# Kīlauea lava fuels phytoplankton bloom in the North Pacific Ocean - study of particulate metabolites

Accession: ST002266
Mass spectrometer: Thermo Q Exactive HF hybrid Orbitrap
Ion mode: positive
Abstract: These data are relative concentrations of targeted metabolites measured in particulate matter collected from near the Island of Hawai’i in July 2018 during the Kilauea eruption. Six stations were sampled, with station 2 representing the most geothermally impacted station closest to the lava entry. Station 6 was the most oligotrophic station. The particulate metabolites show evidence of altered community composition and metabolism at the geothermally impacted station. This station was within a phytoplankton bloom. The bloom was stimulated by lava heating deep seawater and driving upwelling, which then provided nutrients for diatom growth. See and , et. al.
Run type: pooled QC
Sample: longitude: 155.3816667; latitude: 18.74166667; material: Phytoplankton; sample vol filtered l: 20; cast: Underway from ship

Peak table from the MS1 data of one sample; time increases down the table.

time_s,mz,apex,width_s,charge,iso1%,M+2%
640,388.2119,6.8e4,6,1,34,-
641,163.0754,5.7e5,5,1,10,-
641,343.1541,2.6e5,6,-,-,-
641,156.9906,1.5e5,3,-,-,-
641,360.1806,1.4e5,7,-,-,-
641,102.0917,8.4e4,3,-,-,-
641,365.1361,2.3e5,6,1,20,-
641,105.0339,8.9e4,6,-,-,-
642,232.0807,3.4e4,6,-,-,-
642,94.5461,1.6e5,5,-,-,-
642,95.0496,1.3e5,10,-,-,-
642,344.1574,5.4e4,6,-,-,-
642,196.5497,4.6e4,6,-,-,-
642,131.0350,3.8e4,6,-,-,-
642,222.6009,4.9e4,5,-,-,-
642,188.5634,2.1e5,3,-,-,-
642,280.1624,5.4e4,6,-,-,-
643,277.1799,8.8e4,4,-,-,-
643,156.9906,1.5e5,2,-,-,-
643,301.1410,3.8e4,5,-,-,-
644,111.0206,4.2e5,8,-,-,-
644,279.1592,2.7e5,7,-,-,-
644,102.0916,7.5e4,2,-,-,-
644,167.5484,6.8e4,14,-,-,-
644,197.0202,6.5e4,37,-,-,-
644,220.5964,4.0e4,3,-,-,-
644,190.0499,9.4e4,7,-,-,-
644,328.8370,5.9e4,304,-,-,-
644,150.0267,4.2e4,6,-,-,-
644,205.0860,3.8e4,6,-,-,-
644,419.8081,3.5e4,44,-,-,-
644,183.9884,3.7e4,5,-,-,-
645,199.9880,5.4e5,8,-,-,-
645,188.5634,1.8e5,9,-,-,-
645,336.3108,4.2e4,4,-,-,-
645,209.0768,8.8e4,13,-,-,-
645,475.2976,7.3e4,2,1,37,-
645,102.0273,6.2e4,3,-,-,-
645,195.0316,5.3e4,76,-,-,-
645,341.2664,3.4e4,3,-,-,-
646,327.8772,3.7e4,6,-,-,-
646,273.1850,3.5e4,3,-,-,-
646,183.9884,3.5e4,4,-,-,-
647,156.9907,1.3e5,4,-,-,-
647,275.2582,6.0e4,3,-,-,-
647,141.9835,4.4e4,43,-,-,-
648,307.9108,1.3e5,357,-,-,-
648,167.5484,7.7e4,14,-,-,-
648,326.8400,1.1e5,318,-,-,-
649,102.0273,6.3e4,5,-,-,-
649,122.5577,4.0e4,14,-,-,-
649,95.0496,1.2e5,3,-,-,-
649,183.9881,3.4e4,2,-,-,-
650,101.7687,3.5e4,20,-,-,-
650,309.9079,1.2e5,348,-,-,-
650,102.0917,8.5e4,8,-,-,-
650,133.0761,3.5e4,26,-,-,-
651,94.5460,1.6e5,11,-,-,-
651,111.5222,4.9e4,13,-,-,-
652,199.9880,5.1e5,4,-,-,-
653,188.5634,1.7e5,1,-,-,-
653,131.0349,3.3e4,2,-,-,-
653,94.5461,1.6e5,8,-,-,-
653,156.9907,1.4e5,6,-,-,-
654,111.0206,4.3e5,6,-,-,-
654,188.5634,1.6e5,9,-,-,-
654,324.8430,1.0e5,321,-,-,-
654,266.8843,6.1e4,309,-,-,-
654,129.0405,5.0e4,218,-,-,-
654,183.9885,3.6e4,6,-,-,-
654,184.9856,3.4e4,36,-,-,-
655,111.0209,3.1e5,3,-,-,-
655,95.0496,1.1e5,5,-,-,-
655,113.9640,2.6e5,107,-,-,-
655,228.2323,5.6e4,8,-,-,-
656,232.1697,5.2e4,3,-,-,-
656,199.9880,5.0e5,6,-,-,-
656,209.0768,9.9e4,8,-,-,-
656,102.0273,6.1e4,3,-,-,-
656,233.1901,3.4e4,3,-,-,-
657,95.0496,1.0e5,3,-,-,-
657,102.0418,7.2e4,5,-,-,-
657,102.0916,7.1e4,2,-,-,-
657,169.0088,4.9e4,10,-,-,-
657,122.5564,4.7e4,3,-,-,-
657,200.9913,3.6e4,17,-,-,-
657,482.4054,3.5e4,3,-,-,-
657,397.0960,4.6e4,3,-,-,-
658,335.1254,2.4e5,3,1,23,-
658,190.0499,2.3e5,3,1,10,-
658,121.0286,4.5e4,3,-,-,-
658,91.0548,6.3e5,3,1,10,-
658,358.2013,2.3e5,3,1,31,-
658,205.0860,2.2e5,3,1,13,-
658,343.0966,6.9e4,3,-,-,-
658,330.1700,3.5e4,3,-,-,-
658,197.0202,5.9e4,14,-,-,-
658,438.3791,5.0e4,3,-,-,-
658,217.0753,4.2e4,5,-,-,-
659,129.5551,8.6e4,78,-,-,-
659,131.0351,4.3e4,5,-,-,-
659,156.9906,1.4e5,5,-,-,-
659,118.1229,7.0e4,1,-,-,-
660,394.3528,5.4e4,4,-,-,-
660,350.3266,5.1e4,5,-,-,-
661,519.2197,5.7e4,6,1,50,-
662,94.5460,1.6e5,6,-,-,-
662,554.2567,5.0e4,7,-,-,-
662,199.9880,5.0e5,4,-,-,-
662,156.9906,1.4e5,2,-,-,-
662,355.2819,5.0e4,6,-,-,-
662,111.5221,3.8e4,4,-,-,-
662,102.0276,7.5e4,3,-,-,-
663,102.0411,7.9e4,8,-,-,-
663,102.0917,7.6e4,4,-,-,-
663,144.9942,5.0e4,6,-,-,-
663,188.5634,1.4e5,3,-,-,-
663,224.9714,4.4e4,280,-,-,-
664,156.9906,1.3e5,1,-,-,-
664,330.3367,1.3e5,4,1,23,-
664,122.5567,5.1e4,6,-,-,-
664,131.0351,3.8e4,7,-,-,-
664,199.9880,4.9e5,3,-,-,-
665,214.9862,5.5e4,27,-,-,-
665,169.0088,5.1e4,38,-,-,-
665,102.0260,5.7e4,6,-,-,-
665,94.5461,1.8e5,5,-,-,-
665,156.9906,1.6e5,2,-,-,-
666,222.6015,5.8e4,5,-,-,-
666,113.5176,3.6e4,18,-,-,-
666,103.9559,2.3e5,4,-,-,-
666,188.5634,1.5e5,3,-,-,-
666,209.0767,7.8e4,7,-,-,-
666,102.0269,6.8e4,4,-,-,-
666,111.0206,4.9e5,29,-,-,-
666,131.5336,3.6e5,400,-,-,-
666,109.5220,2.1e5,440,-,-,-
666,144.9707,4.5e4,2,-,-,-
666,122.5384,4.4e4,5,-,-,-
666,144.9959,4.2e4,6,-,-,-
667,132.0353,4.6e4,18,-,-,-
667,111.5222,4.3e4,4,-,-,-
667,335.8598,3.4e4,32,-,-,-
668,102.0917,8.5e4,5,-,-,-
668,209.5729,4.4e4,1,-,-,-
668,103.9559,2.2e5,16,-,-,-
669,336.8687,3.7e4,95,-,-,-
670,94.5465,1.4e5,6,-,-,-
670,102.3008,3.5e4,3,-,-,-
672,349.2738,1.4e5,3,1,20,-
672,188.5634,1.6e5,6,-,-,-
672,183.9884,3.6e4,5,-,-,-
673,102.0917,8.1e4,2,-,-,-
673,299.2581,5.9e4,8,-,-,-
673,94.5462,1.4e5,9,-,-,-
673,102.0432,4.1e4,2,-,-,-
673,111.5221,3.9e4,6,-,-,-
674,102.0917,8.2e4,3,-,-,-
674,124.0413,7.0e4,7,-,-,-
674,199.9880,4.6e5,3,-,-,-
675,95.0496,1.1e5,8,-,-,-
675,222.6002,5.5e4,6,-,-,-
675,102.0275,7.1e4,11,-,-,-
676,156.9906,1.4e5,4,-,-,-
676,102.0414,7.1e4,12,-,-,-
676,111.5378,3.4e4,2,-,-,-
677,334.8717,4.4e4,66,-,-,-
677,183.9885,3.6e4,5,-,-,-
677,392.8303,3.5e4,183,-,-,-
677,156.9906,1.3e5,2,-,-,-
677,102.0916,7.0e4,2,-,-,-
678,222.6008,5.6e4,4,-,-,-
678,199.9880,4.8e5,6,1,5,-
678,102.0917,8.5e4,1,-,-,-
678,101.7687,3.3e4,11,-,-,-
678,95.0496,8.8e4,2,-,-,-
678,102.0422,6.7e4,12,-,-,-
678,144.9934,4.3e4,2,-,-,-
679,452.3948,6.5e4,5,1,23,-
679,122.5570,4.3e4,5,-,-,-
680,94.5460,1.5e5,9,-,-,-
681,95.0496,8.6e4,2,-,-,-
681,201.0109,5.5e4,282,-,-,-
681,391.3419,7.4e4,4,-,-,-
681,413.3239,5.0e4,5,-,-,-
682,408.3685,1.5e5,4,1,23,-
682,222.6029,3.3e4,4,-,-,-
682,215.9800,2.8e5,340,-,-,-
682,756.4929,3.6e4,4,-,-,-
683,102.0917,7.8e4,4,-,-,-
683,111.5221,4.3e4,8,-,-,-
683,111.5380,4.0e4,7,-,-,-
683,369.2976,5.7e4,5,-,-,-
684,364.3422,8.5e4,4,-,-,-
684,102.0415,7.2e4,5,-,-,-
684,122.5571,4.9e4,3,-,-,-
684,131.0351,4.8e4,22,-,-,-
684,122.5382,3.6e4,3,-,-,-
685,102.0917,8.4e4,5,-,-,-
685,124.0413,7.8e4,15,-,-,-
685,403.2327,3.8e4,4,-,-,-
686,156.9906,1.3e5,5,-,-,-
686,123.5453,1.4e5,326,-,-,-
687,125.0381,8.3e4,137,-,-,-
687,327.3370,4.5e4,3,-,-,-
687,99.0141,3.7e4,4,-,-,-
687,188.5634,1.3e5,4,-,-,-
688,199.9880,4.4e5,3,-,-,-
688,102.0273,7.1e4,5,-,-,-
688,102.0421,7.0e4,7,-,-,-
688,122.5578,4.8e4,7,-,-,-
688,122.5384,4.3e4,6,-,-,-
688,94.5467,1.3e5,9,-,-,-
688,369.1251,3.7e4,4,-,-,-
688,157.9874,3.5e4,104,-,-,-
688,156.9906,1.2e5,2,-,-,-
689,111.5380,4.9e4,7,-,-,-
689,199.9880,4.3e5,3,1,5,-
689,188.5634,1.3e5,4,-,-,-
689,319.9368,4.9e4,144,-,-,-
690,111.0206,4.1e5,10,-,-,-
690,95.0496,1.0e5,2,-,-,-
690,144.9706,4.8e4,6,-,-,-
691,246.6591,2.0e5,3,2,28,-
691,94.5465,1.6e5,5,-,-,-
691,331.2842,1.2e5,3,1,25,-
691,226.1458,1.1e5,3,2,28,-
691,313.2736,8.1e4,3,1,24,-
691,415.2367,6.4e4,3,-,-,-
691,131.0350,4.7e4,3,-,-,-
691,218.1571,3.6e4,7,-,-,-
692,199.9880,4.1e5,2,-,-,-
692,95.0496,8.5e4,3,-,-,-
692,222.6020,5.6e4,9,-,-,-
693,466.4105,3.9e4,4,-,-,-
693,449.3838,3.4e4,6,-,-,-
694,103.9559,2.2e5,11,-,-,-
694,188.5634,1.3e5,4,-,-,-
694,94.5462,1.6e5,5,-,-,-
695,124.0413,6.8e4,16,-,-,-
695,214.9862,6.1e4,105,-,-,-
695,144.9939,4.8e4,8,-,-,-
695,122.5562,4.8e4,9,-,-,-
695,222.6016,5.3e4,10,-,-,-
695,111.0205,3.8e5,2,-,-,-
695,102.0410,7.2e4,9,-,-,-
696,199.9880,4.3e5,3,1,5,-
696,95.0496,9.7e4,6,-,-,-
696,111.5222,5.0e4,12,-,-,-
697,156.9906,1.2e5,7,-,-,-
697,131.0350,4.4e4,12,-,-,-
697,199.9880,4.6e5,4,1,6,-
697,94.5461,1.6e5,8,-,-,-
698,311.9048,4.8e4,222,-,-,-
699,197.0202,6.4e4,64,-,-,-
699,324.3261,5.8e4,3,-,-,-
699,103.9559,2.2e5,10,-,-,-
699,102.0916,7.8e4,1,-,-,-
700,91.0296,1.3e5,175,-,-,-
700,102.0916,7.4e4,1,-,-,-
701,199.9880,4.4e5,1,1,5,-
701,95.0496,8.7e4,5,-,-,-
702,94.5461,1.4e5,3,-,-,-
702,102.0917,8.7e4,2,-,-,-
702,169.0088,4.8e4,99,-,-,-
703,256.2635,2.8e5,3,1,18,-
703,284.2948,4.4e4,3,-,-,-
704,784.5238,3.5e4,8,-,-,-
704,448.2907,4.5e4,3,-,-,-
705,94.5461,1.5e5,5,-,-,-
705,122.5385,4.3e4,8,-,-,-
706,103.9559,2.2e5,2,-,-,-
706,95.0496,1.2e5,2,-,-,-
706,209.0767,8.4e4,7,-,-,-
706,122.5562,5.1e4,8,-,-,-
706,459.2526,4.1e4,7,-,-,-
706,111.0205,4.1e5,11,-,-,-
706,188.5634,1.6e5,11,-,-,-
706,156.9907,1.2e5,18,-,-,-
706,102.0917,1.0e5,9,-,-,-
706,142.0039,3.4e4,22,-,-,-
706,111.5411,2.6e5,120,-,-,-
706,102.0410,7.4e4,7,-,-,-
706,481.2348,6.3e4,6,-,-,-
706,144.9935,5.7e4,7,-,-,-
707,95.0496,1.1e5,3,-,-,-
707,251.0467,5.7e4,4,-,-,-
707,144.9679,4.2e4,17,-,-,-
707,507.4259,4.0e4,4,-,-,-
707,94.5465,1.5e5,7,-,-,-
707,524.4525,5.1e4,5,-,-,-
707,504.3106,5.0e4,7,-,-,-
708,209.0766,7.1e4,1,-,-,-
708,131.0349,3.6e4,1,-,-,-
708,111.0206,3.7e5,3,-,-,-
708,476.2794,3.3e5,7,1,24,-
708,441.2422,1.8e5,7,1,19,13
708,188.5634,1.6e5,8,-,-,-
708,111.5222,4.2e4,13,-,-,-
709,317.9398,6.8e4,229,-,-,-
709,323.8832,1.0e5,351,-,-,-
709,478.2759,3.7e4,7,-,-,-
709,222.6022,5.7e4,12,-,-,-
710,216.0963,7.8e4,15,-,-,-
710,103.9559,2.3e5,5,-,-,-
711,95.0496,1.1e5,2,-,-,-
711,124.0414,7.3e4,3,-,-,-
711,141.9835,4.5e4,35,-,-,-
711,222.6040,5.1e4,6,-,-,-
712,111.0205,3.8e5,3,-,-,-
712,342.8124,5.7e4,253,-,-,-
712,94.5465,1.6e5,6,-,-,-
712,102.0274,6.4e4,3,-,-,-
712,122.5386,4.3e4,3,-,-,-
712,199.9881,4.4e5,3,-,-,-
712,95.0496,1.0e5,2,-,-,-
712,111.5380,5.3e4,7,-,-,-
713,358.3681,6.3e4,4,-,-,-
713,394.8276,4.4e4,22,-,-,-
714,94.5462,1.5e5,10,-,-,-
715,111.0206,4.2e5,4,-,-,-
715,130.5334,3.7e5,333,-,-,-
715,420.3322,8.3e5,3,1,23,3
715,171.1380,3.5e5,3,1,11,-
715,403.3057,2.3e5,3,1,21,-
715,409.3138,4.2e4,4,-,-,-
715,95.0496,1.2e5,2,-,-,-
715,448.3636,5.3e4,4,-,-,-
716,340.3212,8.4e4,3,1,29,-
716,199.9881,3.9e5,4,1,5,-
716,188.5635,1.5e5,4,-,-,-
717,282.2793,2.4e5,3,1,19,-
717,102.0917,9.5e4,7,-,-,-
718,172.9564,3.9e5,41,-,-,-
718,95.0496,9.1e4,16,-,-,-
718,111.0206,3.9e5,7,-,-,-
718,165.9829,8.7e4,556,-,-,-
718,209.0768,8.0e4,11,-,-,-
719,103.9559,2.0e5,1,-,-,-
719,325.8801,9.3e4,321,-,-,-
719,340.8155,5.5e4,26,-,-,-
719,188.5635,1.3e5,7,-,-,-
719,103.0332,1.1e5,1,-,-,-
719,222.6034,5.4e4,3,-,-,-
719,131.0351,4.6e4,15,-,-,-
719,111.5215,3.6e4,9,-,-,-
719,212.9860,3.3e4,72,-,-,-
720,156.9907,1.1e5,3,-,-,-
720,582.4945,4.5e4,5,-,-,-
721,102.0273,5.8e4,5,-,-,-
721,214.9832,3.4e4,130,-,-,-
721,102.0917,8.6e4,4,-,-,-
722,124.0413,7.5e4,22,-,-,-
722,90.0090,3.7e4,5,-,-,-
722,111.5380,3.3e4,5,-,-,-
722,130.5218,1.2e5,225,-,-,-
723,156.9907,1.1e5,6,-,-,-
723,144.9933,4.8e4,3,-,-,-
723,202.0035,6.3e4,300,-,-,-
724,111.0206,3.7e5,2,-,-,-
724,103.9559,2.3e5,6,-,-,-
725,111.5380,3.8e4,4,-,-,-
726,122.5384,3.7e4,2,-,-,-
727,222.6056,4.5e4,7,-,-,-
727,131.0349,3.4e4,1,-,-,-
727,486.2427,3.8e4,4,-,-,-
727,381.2977,3.5e4,3,-,-,-
728,359.3157,2.7e5,3,1,21,-
728,240.1614,1.6e5,3,2,23,-
728,341.3052,1.1e5,3,1,25,-
728,102.0917,9.4e4,6,-,-,-
728,491.1979,3.6e4,2,-,-,-
728,199.9881,3.6e5,5,-,-,-
728,260.6748,2.5e5,3,2,25,-
728,443.2683,8.2e4,2,1,21,-
728,209.0768,6.3e4,13,-,-,-
728,376.3423,4.1e4,2,-,-,-
728,94.5463,1.7e5,15,-,-,-
728,122.5570,3.7e4,4,-,-,-
728,267.2683,3.4e4,3,-,-,-
729,103.9559,2.3e5,3,-,-,-
730,94.5461,1.5e5,11,-,-,-
731,188.5634,1.0e5,9,-,-,-
731,102.0917,8.8e4,4,-,-,-
731,111.5380,3.9e4,7,-,-,-
732,102.0275,6.7e4,4,-,-,-
732,122.5385,4.8e4,5,-,-,-
732,199.9880,3.9e5,5,-,-,-
732,111.0206,3.9e5,11,-,-,-
733,428.3373,6.7e4,3,1,29,-
733,144.9936,5.2e4,4,-,-,-
733,122.5564,4.7e4,4,-,-,-
733,309.3265,3.3e4,3,-,-,-
734,103.9559,2.2e5,4,-,-,-
734,354.3367,3.5e4,4,-,-,-
734,111.5210,3.3e4,5,-,-,-
734,95.0496,7.3e4,4,-,-,-
735,102.0916,8.5e4,2,-,-,-
735,124.0413,6.1e4,8,-,-,-
736,407.2135,3.7e4,3,-,-,-
